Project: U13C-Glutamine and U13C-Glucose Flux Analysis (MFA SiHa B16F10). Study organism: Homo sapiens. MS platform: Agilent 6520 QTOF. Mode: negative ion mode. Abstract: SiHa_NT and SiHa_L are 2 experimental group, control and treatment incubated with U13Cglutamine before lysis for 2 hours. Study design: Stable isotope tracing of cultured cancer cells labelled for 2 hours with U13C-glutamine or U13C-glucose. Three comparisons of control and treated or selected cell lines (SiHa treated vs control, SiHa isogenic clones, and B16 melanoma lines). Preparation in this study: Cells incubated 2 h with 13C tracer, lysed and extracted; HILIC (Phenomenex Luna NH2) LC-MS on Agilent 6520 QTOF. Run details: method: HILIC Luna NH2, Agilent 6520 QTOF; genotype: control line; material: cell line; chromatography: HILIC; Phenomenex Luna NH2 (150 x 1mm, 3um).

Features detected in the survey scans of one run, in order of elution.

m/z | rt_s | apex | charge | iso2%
325.029 | 1882 | 1.9e3 | - | -
249.029 | 1883 | 2.1e3 | - | -
1041.042 | 1883 | 1.1e3 | - | -
176.928 | 1885 | 1.2e3 | - | -
599.225 | 1885 | 1.1e3 | - | -
473.841 | 1886 | 1.1e3 | - | -
327.027 | 1887 | 1.1e3 | - | -
176.981 | 1888 | 1.1e3 | - | -
409.239 | 1889 | 1.1e3 | 1 | -
194.936 | 1890 | 2.8e3 | - | -
367.243 | 1890 | 1.5e3 | - | -
266.151 | 1891 | 1.7e3 | - | -
325.027 | 1892 | 2.0e3 | - | -
274.879 | 1894 | 1.3e3 | - | -
195.036 | 1894 | 1.1e3 | - | -
235.180 | 1895 | 1.9e3 | - | -
249.032 | 1896 | 2.2e3 | - | -
327.025 | 1896 | 1.1e3 | - | -
177.040 | 1900 | 2.0e3 | - | -
465.153 | 1900 | 1.3e3 | - | -
850.610 | 1901 | 1.9e3 | - | -
395.868 | 1901 | 1.8e3 | - | -
412.822 | 1901 | 1.1e3 | - | -
325.029 | 1902 | 2.4e3 | - | -
442.135 | 1902 | 1.4e3 | - | -
192.070 | 1902 | 1.3e3 | - | -
294.890 | 1903 | 1.2e3 | - | -
473.845 | 1904 | 1.3e3 | - | -
233.924 | 1905 | 2.1e3 | - | -
882.590 | 1905 | 1.3e3 | - | -
234.924 | 1906 | 1.6e3 | - | -
177.039 | 1907 | 2.1e3 | - | -
171.138 | 1910 | 1.1e3 | - | -
473.847 | 1910 | 1.1e3 | - | -
192.069 | 1912 | 1.1e3 | - | -
409.240 | 1912 | 1.1e3 | - | -
874.631 | 1914 | 1.3e3 | - | -
176.981 | 1915 | 1.2e3 | - | -
195.034 | 1915 | 1.1e3 | - | -
465.158 | 1916 | 1.5e3 | - | -
872.641 | 1916 | 1.4e3 | - | -
334.143 | 1916 | 1.1e3 | - | -
270.881 | 1917 | 1.7e3 | - | -
266.148 | 1917 | 1.5e3 | - | -
259.921 | 1918 | 1.1e3 | - | -
443.130 | 1919 | 1.8e3 | - | -
249.030 | 1921 | 2.2e3 | - | -
261.058 | 1923 | 1.1e3 | - | -
473.844 | 1924 | 1.2e3 | - | -
150.935 | 1925 | 1.2e3 | - | -
289.059 | 1926 | 2.6e3 | - | -
272.104 | 1926 | 1.2e3 | - | -
209.066 | 1927 | 1.3e3 | - | -
293.890 | 1927 | 1.1e3 | - | -
874.629 | 1930 | 1.3e3 | - | -
792.546 | 1931 | 1.7e3 | - | -
442.135 | 1931 | 1.3e3 | - | -
137.936 | 1932 | 1.1e3 | - | -
249.032 | 1934 | 2.2e3 | - | -
790.558 | 1934 | 1.7e3 | 1 | -
274.882 | 1934 | 1.3e3 | - | -
312.986 | 1934 | 1.1e3 | - | -
193.052 | 1935 | 1.9e3 | - | -
235.180 | 1935 | 1.4e3 | - | -
982.996 | 1936 | 1.6e3 | - | -
254.907 | 1937 | 1.2e3 | - | -
274.053 | 1940 | 1.2e3 | - | -
264.006 | 1942 | 1.1e3 | - | -
249.026 | 1943 | 2.4e3 | - | -
270.882 | 1948 | 1.6e3 | - | -
233.046 | 1950 | 2.3e3 | - | -
234.923 | 1950 | 1.8e3 | - | -
176.929 | 1951 | 1.3e3 | - | -
234.922 | 1952 | 1.7e3 | - | -
235.181 | 1952 | 1.3e3 | - | -
274.880 | 1952 | 1.2e3 | - | -
318.886 | 1957 | 1.3e3 | - | -
291.095 | 1957 | 1.1e3 | - | -
291.100 | 1959 | 1.2e3 | - | -
436.969 | 1960 | 1.2e3 | - | -
233.925 | 1961 | 1.7e3 | - | -
249.033 | 1963 | 2.1e3 | - | -
465.151 | 1963 | 1.3e3 | - | -
93.037 | 1964 | 1.1e3 | - | -
326.027 | 1964 | 1.1e3 | - | -
257.924 | 1965 | 1.1e3 | - | -
176.984 | 1966 | 1.1e3 | - | -
352.857 | 1969 | 1.5e3 | - | -
234.922 | 1969 | 1.3e3 | - | -
414.871 | 1970 | 1.1e3 | - | -
249.029 | 1972 | 2.1e3 | - | -
332.270 | 1972 | 1.2e3 | - | -
214.912 | 1977 | 1.2e3 | - | -
754.572 | 1979 | 1.6e3 | - | -
261.057 | 1980 | 1.2e3 | - | -
434.971 | 1980 | 1.1e3 | - | -
409.241 | 1981 | 1.1e3 | - | -
465.162 | 1982 | 1.6e3 | - | -
744.552 | 1982 | 1.1e3 | - | -
176.981 | 1983 | 1.2e3 | - | -
442.137 | 1987 | 1.2e3 | - | -
874.627 | 1987 | 1.2e3 | - | -
134.972 | 1988 | 1.4e3 | - | -
456.832 | 1991 | 1.2e3 | - | -
249.029 | 1993 | 2.3e3 | - | -
742.538 | 1993 | 1.2e3 | - | -
274.880 | 1994 | 1.2e3 | - | -
465.154 | 1997 | 1.3e3 | - | -
235.180 | 1998 | 1.5e3 | - | -
325.027 | 2003 | 1.7e3 | - | -
326.032 | 2004 | 3.0e3 | - | -
310.903 | 2004 | 1.8e3 | - | -
176.929 | 2005 | 1.3e3 | - | -
409.236 | 2005 | 1.1e3 | - | -
234.923 | 2007 | 1.5e3 | - | -
318.148 | 2008 | 1.1e3 | - | -
332.269 | 2009 | 1.3e3 | - | -
476.839 | 2009 | 1.1e3 | - | -
272.103 | 2010 | 1.1e3 | - | -
132.936 | 2014 | 1.3e3 | - | -
176.929 | 2015 | 1.1e3 | - | -
194.937 | 2017 | 2.9e3 | - | -
209.068 | 2017 | 1.2e3 | - | -
277.122 | 2017 | 1.1e3 | - | -
398.864 | 2018 | 1.1e3 | - | -
414.872 | 2018 | 1.1e3 | - | -
253.019 | 2020 | 1.6e3 | - | -
256.234 | 2020 | 1.2e3 | - | -
599.233 | 2023 | 1.6e3 | - | -
176.982 | 2024 | 1.5e3 | - | -
233.045 | 2025 | 2.0e3 | - | -
465.161 | 2025 | 1.5e3 | - | -
284.268 | 2029 | 1.1e3 | - | -
249.034 | 2036 | 2.1e3 | - | -
212.076 | 2038 | 1.1e3 | - | -
209.069 | 2040 | 1.2e3 | - | -
844.620 | 2041 | 1.1e3 | - | -
209.067 | 2042 | 1.1e3 | - | -
194.934 | 2043 | 2.6e3 | - | -
208.071 | 2047 | 2.7e3 | - | -
358.880 | 2047 | 1.1e3 | - | -
249.029 | 2049 | 2.1e3 | - | -
253.018 | 2056 | 1.9e3 | - | -
138.939 | 2058 | 1.1e3 | - | -
249.032 | 2060 | 2.5e3 | - | -
176.927 | 2060 | 1.2e3 | - | -
326.030 | 2066 | 1.1e3 | - | -
782.653 | 2069 | 1.1e3 | - | -
177.038 | 2070 | 1.6e3 | - | -
233.925 | 2071 | 1.3e3 | - | -
442.135 | 2077 | 1.2e3 | - | -
465.157 | 2080 | 1.6e3 | - | -
367.240 | 2082 | 1.2e3 | - | -
234.920 | 2083 | 1.4e3 | - | -
261.059 | 2087 | 1.1e3 | - | -
249.030 | 2088 | 2.5e3 | - | -
